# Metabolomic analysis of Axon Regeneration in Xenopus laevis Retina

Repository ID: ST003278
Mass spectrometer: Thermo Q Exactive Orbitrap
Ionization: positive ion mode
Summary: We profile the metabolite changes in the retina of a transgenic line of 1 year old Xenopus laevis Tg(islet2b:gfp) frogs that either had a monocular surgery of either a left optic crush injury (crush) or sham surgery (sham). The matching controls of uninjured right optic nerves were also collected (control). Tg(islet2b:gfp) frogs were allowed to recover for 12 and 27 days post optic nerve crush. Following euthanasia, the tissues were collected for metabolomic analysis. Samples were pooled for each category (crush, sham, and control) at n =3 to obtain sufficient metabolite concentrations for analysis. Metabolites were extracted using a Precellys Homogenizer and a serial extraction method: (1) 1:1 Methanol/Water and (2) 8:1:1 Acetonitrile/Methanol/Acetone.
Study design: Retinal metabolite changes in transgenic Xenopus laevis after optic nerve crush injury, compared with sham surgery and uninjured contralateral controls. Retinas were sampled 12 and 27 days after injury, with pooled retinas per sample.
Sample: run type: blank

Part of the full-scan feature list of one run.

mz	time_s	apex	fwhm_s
241.0493	555	3.5e4	2
111.0919	555	3.4e4	3
208.0391	555	3.2e4	5
274.1701	555	3.2e4	8
102.1281	555	2.9e4	2
217.1044	555	2.5e4	8
102.0917	555	2.1e4	2
196.2058	555	2.1e4	8
271.1511	555	2.1e4	8
255.1563	555	2.1e4	4
130.1590	555	2.0e4	8
74.0970	557	7.1e4	2
79.9903	557	3.0e4	3
113.1075	564	1.0e5	2
83.0609	564	6.5e4	3
104.1073	564	4.8e4	3
79.9903	564	4.5e4	3
241.0492	564	3.9e4	2
227.0336	564	3.9e4	2
127.1230	564	2.8e4	2
337.1458	564	2.5e4	3
111.0919	564	2.3e4	3
102.1281	564	2.1e4	3
196.2058	564	2.0e4	5
102.0917	564	2.0e4	5
271.1511	564	2.0e4	5
273.1667	565	2.6e5	4
313.1979	565	1.3e5	4
203.2228	565	8.7e4	4
284.3307	565	8.2e4	3
331.2085	565	6.1e4	5
215.1252	565	5.9e4	2
279.0929	565	5.3e4	2
125.1074	565	4.0e4	2
263.0885	565	3.5e4	4
144.9820	565	3.1e4	5
217.1044	565	3.0e4	3
222.0547	565	2.6e4	2
255.1563	565	2.5e4	2
167.0126	565	2.3e4	2
352.1819	565	2.1e4	4
181.0282	565	2.1e4	2
353.1447	565	2.0e4	5
305.1566	565	2.0e4	4
305.1477	565	2.0e4	2
130.1590	565	1.9e4	5
74.0970	570	2.5e5	5
284.3306	570	7.4e4	3
215.1251	570	6.3e4	3
208.0391	570	4.2e4	3
279.0928	570	4.2e4	3
227.0335	570	3.8e4	2
241.0491	570	3.4e4	2
83.0609	570	3.0e4	2
104.1073	570	3.0e4	2
217.1043	570	2.9e4	3
125.1073	570	2.7e4	3
337.1457	570	2.7e4	3
127.1230	570	2.5e4	3
79.9903	570	2.5e4	2
222.0546	570	2.4e4	3
255.1562	570	2.3e4	3
167.0125	570	2.1e4	3
305.1476	570	2.0e4	3
319.1632	570	1.9e4	3
113.1075	574	1.2e5	2
83.0609	574	8.2e4	2
104.1073	574	5.7e4	2
79.9902	574	5.1e4	2
102.1280	574	2.9e4	3
111.0918	574	2.9e4	8
102.0916	574	2.7e4	2
106.0459	574	2.6e4	2
196.2057	575	2.2e4	5
113.1075	576	9.5e4	3
74.0970	577	2.8e5	3
83.0609	577	5.0e4	3
203.2228	581	2.5e5	3
113.1075	581	1.6e5	3
313.1979	581	1.4e5	9
284.3307	581	1.0e5	3
215.1251	581	9.2e4	3
144.9820	581	8.3e4	3
208.0391	581	7.1e4	3
279.0929	581	7.1e4	3
331.2084	581	6.9e4	9
125.1074	581	5.2e4	3
227.0336	581	5.2e4	3
337.1458	581	4.7e4	3
127.1230	581	4.5e4	3
217.1044	581	4.3e4	3
263.0885	581	4.1e4	3
241.0492	581	4.1e4	3
167.0126	581	4.1e4	3
305.1477	581	3.9e4	3
222.0547	581	3.8e4	3
255.1562	581	3.4e4	3
319.1633	581	3.3e4	3
261.1305	581	3.1e4	3
352.1818	581	3.0e4	5
196.2057	581	3.0e4	4
271.1511	581	2.9e4	3
308.2426	581	2.8e4	5
353.1447	581	2.7e4	3
130.1590	581	2.6e4	9
181.0282	581	2.6e4	3
182.1901	581	2.2e4	5
341.2657	581	2.2e4	3
305.1565	581	2.2e4	4
327.2500	581	2.1e4	3
277.1136	581	2.1e4	3
229.1407	581	1.9e4	3
79.9903	581	5.1e4	3
102.0917	581	2.4e4	4
106.0460	581	2.2e4	3
102.1281	581	2.1e4	3
105.0426	584	1.3e5	5
83.0609	584	2.3e4	2
105.0425	589	6.2e4	5
83.0609	590	6.3e4	2
79.9903	590	5.2e4	2
104.1073	590	5.1e4	2
215.1251	590	4.7e4	3
106.0460	590	2.4e4	2
102.1281	590	2.3e4	4
102.0917	591	2.1e4	2
74.0970	592	1.0e5	4
273.1667	593	2.8e5	7
113.1075	593	1.3e5	2
144.9820	593	9.2e4	2
284.3307	593	8.9e4	2
215.1251	593	7.1e4	2
208.0391	593	6.2e4	2
279.0929	593	5.6e4	3
265.1444	593	5.1e4	3
305.1477	593	4.2e4	2
263.0885	593	4.0e4	3
227.0336	593	3.8e4	2
127.1230	593	3.7e4	2
337.1458	593	3.6e4	2
125.1074	593	3.5e4	2
217.1044	593	3.4e4	3
319.1633	593	3.1e4	2
167.0126	593	3.1e4	2
255.1562	593	2.8e4	2
181.0282	593	2.3e4	2
305.1565	593	2.1e4	3
277.1136	593	2.0e4	3
341.2657	593	1.9e4	2
226.9511	593	1.9e4	3
313.1979	594	1.2e5	9
241.0492	594	2.7e4	2
222.0547	594	2.5e4	2
74.0970	595	1.0e5	3
113.1075	600	5.0e4	3
284.3306	600	2.4e4	3
274.1700	600	1.9e4	3
273.1667	603	2.8e5	5
203.2228	603	1.6e5	5
74.0970	603	1.2e5	2
279.0929	603	5.4e4	5
105.0426	603	4.5e4	3
125.1074	603	4.0e4	5
263.0885	603	3.2e4	5
217.1044	603	3.0e4	5
352.1818	603	2.8e4	5
319.1633	603	2.5e4	5
255.1562	603	2.5e4	5
261.1305	603	2.0e4	5
182.1902	603	2.0e4	5
353.1447	603	2.0e4	5
167.0126	603	1.9e4	3
144.9820	604	4.9e4	5
146.9802	604	2.5e4	5
104.1073	605	9.8e4	2
83.0609	605	9.5e4	3
284.3306	605	7.5e4	5
215.1251	605	6.0e4	5
208.0391	605	4.6e4	3
111.0919	605	4.3e4	5
102.0917	605	3.9e4	4
127.1230	605	3.9e4	5
106.0460	605	3.9e4	4
227.0336	605	3.6e4	3
337.1458	605	3.3e4	5
102.1280	605	3.1e4	2
305.1476	605	3.0e4	5
97.0764	605	2.7e4	4
75.1004	605	2.4e4	3
241.0492	605	2.3e4	5
130.1590	606	2.3e4	6
83.0609	609	6.6e4	3
104.1073	609	4.5e4	3
79.9903	609	4.2e4	3
203.2228	612	2.2e5	3
313.1979	612	1.6e5	5
113.1075	612	1.5e5	3
331.2085	612	8.4e4	5
284.3307	612	7.8e4	3
215.1251	612	7.4e4	2
208.0391	612	6.6e4	2
279.0929	612	6.3e4	3
144.9820	612	5.2e4	2
305.1477	612	4.2e4	3
125.1074	612	4.2e4	3
227.0336	612	4.1e4	2
337.1458	612	4.0e4	3
217.1044	612	3.9e4	3
263.0885	612	3.9e4	3
111.0919	612	3.9e4	4
127.1230	612	3.8e4	2
167.0126	612	3.3e4	2
271.1511	612	3.1e4	3
319.1634	612	3.0e4	3
196.2058	612	3.0e4	4
255.1563	612	3.0e4	3
308.2426	612	2.8e4	4
352.1819	612	2.7e4	3
241.0492	612	2.6e4	3
130.1590	612	2.5e4	4
261.1305	612	2.5e4	3
222.0547	612	2.3e4	2
182.1902	612	2.2e4	4
353.1447	612	2.2e4	5
305.1565	612	2.2e4	3
181.0282	612	2.1e4	3
341.2657	612	1.9e4	3
83.0609	612	8.4e4	3
104.1073	612	7.5e4	2
79.9903	612	6.1e4	3
102.1281	612	2.6e4	3
106.0460	612	2.4e4	3
97.0764	612	2.2e4	3
75.1004	612	1.9e4	3
113.1075	616	1.6e5	5
83.0609	616	9.4e4	2
104.1073	616	7.2e4	2
79.9903	616	6.2e4	2
208.0390	616	5.7e4	5
215.1251	616	5.1e4	7
111.0919	616	4.5e4	4
227.0335	616	3.5e4	5
102.1280	616	3.3e4	4
106.0460	616	3.0e4	2
102.0917	616	3.0e4	3
337.1457	616	2.9e4	5
127.1230	616	2.7e4	5
97.0764	616	2.7e4	2
167.0126	616	2.5e4	5
241.0491	616	2.4e4	5
75.1004	616	2.3e4	4
255.1562	616	2.2e4	5
222.0547	616	1.9e4	4
284.3306	617	5.5e4	5
305.1476	619	3.1e4	7
79.9903	619	2.5e4	2
74.0970	622	9.2e4	5
273.1667	624	2.4e5	4
113.1075	624	1.4e5	3
83.0609	624	7.1e4	3
104.1073	624	6.8e4	3
284.3306	624	5.2e4	3
208.0390	624	4.3e4	3
111.0919	624	4.3e4	3
279.0928	624	4.2e4	4
215.1251	624	4.2e4	4
227.0335	624	3.5e4	4
102.1280	624	3.1e4	3
102.0917	624	3.1e4	3
127.1230	624	2.8e4	3
106.0459	624	2.8e4	4
337.1457	624	2.6e4	3
217.1043	624	2.6e4	4
125.1073	624	2.4e4	3
305.1476	624	2.3e4	3
97.0764	624	2.2e4	3
255.1562	624	2.1e4	4
241.0491	624	2.1e4	4
75.1004	624	2.1e4	3
74.0970	627	1.3e5	4
113.1075	629	1.2e5	3
104.1073	629	5.8e4	3
79.9903	629	4.3e4	2
111.0919	629	3.9e4	3
208.0391	629	3.9e4	3
127.1230	629	2.7e4	3
102.0917	629	2.7e4	3
102.1281	629	2.6e4	3
106.0460	629	2.0e4	3
75.1004	629	2.0e4	3
265.1443	632	2.5e4	3
105.0426	634	2.3e5	3
113.1075	634	1.5e5	2
208.0391	634	7.1e4	4
227.0336	634	3.6e4	4
167.0126	634	3.3e4	4
104.1073	634	2.4e4	3
102.1281	634	2.3e4	3
241.0492	634	2.2e4	4
203.2228	635	2.1e5	5
313.1979	635	1.8e5	6
331.2085	635	9.2e4	6
284.3307	635	7.9e4	5
215.1252	635	7.5e4	4
279.0929	635	7.2e4	5
125.1074	635	4.2e4	5
352.1819	635	4.0e4	6
217.1044	635	3.9e4	4
337.1458	635	3.9e4	5
127.1230	635	3.8e4	4
111.0919	635	3.8e4	3
263.0885	635	3.6e4	5
308.2426	635	3.5e4	6
196.2058	635	3.4e4	6
255.1563	635	3.4e4	4
271.1511	635	3.1e4	6
130.1590	635	3.1e4	6
261.1305	635	2.9e4	6
182.1902	635	2.8e4	6
319.1634	635	2.8e4	4
341.2657	635	2.4e4	5
353.1447	635	2.3e4	6
305.1565	635	2.3e4	6
268.2114	635	2.1e4	5
315.1773	635	2.0e4	6
144.9820	636	7.2e4	4
305.1477	636	4.9e4	4
226.9512	636	2.1e4	4
105.0426	638	1.8e5	3
111.0919	638	2.7e4	3
113.1075	642	7.3e4	2
83.0609	643	6.8e4	3
104.1073	643	5.4e4	3
79.9903	643	4.5e4	3
284.3307	643	4.1e4	4
208.0391	643	3.9e4	3
102.0917	643	2.8e4	2
144.9820	643	2.6e4	3
127.1230	643	2.6e4	3
106.0460	643	2.5e4	4
102.1281	643	2.5e4	3
337.1457	643	2.4e4	3
227.0336	643	2.3e4	3
97.0764	643	2.0e4	3
75.1004	643	1.9e4	3
104.1073	647	4.1e4	2
271.1510	647	2.7e4	8
217.1043	647	2.6e4	4
208.0390	647	2.6e4	2
102.1280	647	2.3e4	2
305.1475	647	2.3e4	2
255.1561	647	2.3e4	2
74.0970	647	2.9e5	2
273.1666	647	2.8e5	4
203.2227	647	1.9e5	3
313.1979	647	1.5e5	8
215.1250	647	5.0e4	2
144.9820	647	4.6e4	5
279.0928	647	4.4e4	8
111.0918	647	3.6e4	4
196.2057	647	3.2e4	8
308.2425	647	3.0e4	8
352.1818	647	2.9e4	8
130.1590	647	2.7e4	8
125.1073	647	2.4e4	8
337.1456	647	2.3e4	2
263.0884	647	2.2e4	4
182.1901	647	2.1e4	8
146.9801	647	2.0e4	7
261.1304	647	2.0e4	4
203.2228	651	2.1e5	3
313.1979	651	1.9e5	3
113.1075	651	1.6e5	2
331.2085	651	1.0e5	3
215.1251	651	8.3e4	2
284.3307	651	7.2e4	2
279.0929	651	7.0e4	3
144.9820	651	5.3e4	4
125.1074	651	4.9e4	2
208.0391	651	4.6e4	4
196.2058	651	4.3e4	3
263.0885	651	4.2e4	3
305.1477	651	4.2e4	2
255.1562	651	4.0e4	2
217.1044	651	3.9e4	3
127.1230	651	3.9e4	2
271.1511	651	3.6e4	3
111.0919	651	3.6e4	3
130.1590	651	3.5e4	3
337.1457	651	3.4e4	3
261.1304	651	3.3e4	2
167.0126	651	2.6e4	2
146.9802	651	2.5e4	2
227.0335	651	2.4e4	4
319.1633	651	2.4e4	2
305.1565	651	2.2e4	3
315.1773	651	2.2e4	3
353.1447	651	2.2e4	4
341.2657	651	2.1e4	3
250.2009	651	2.0e4	2
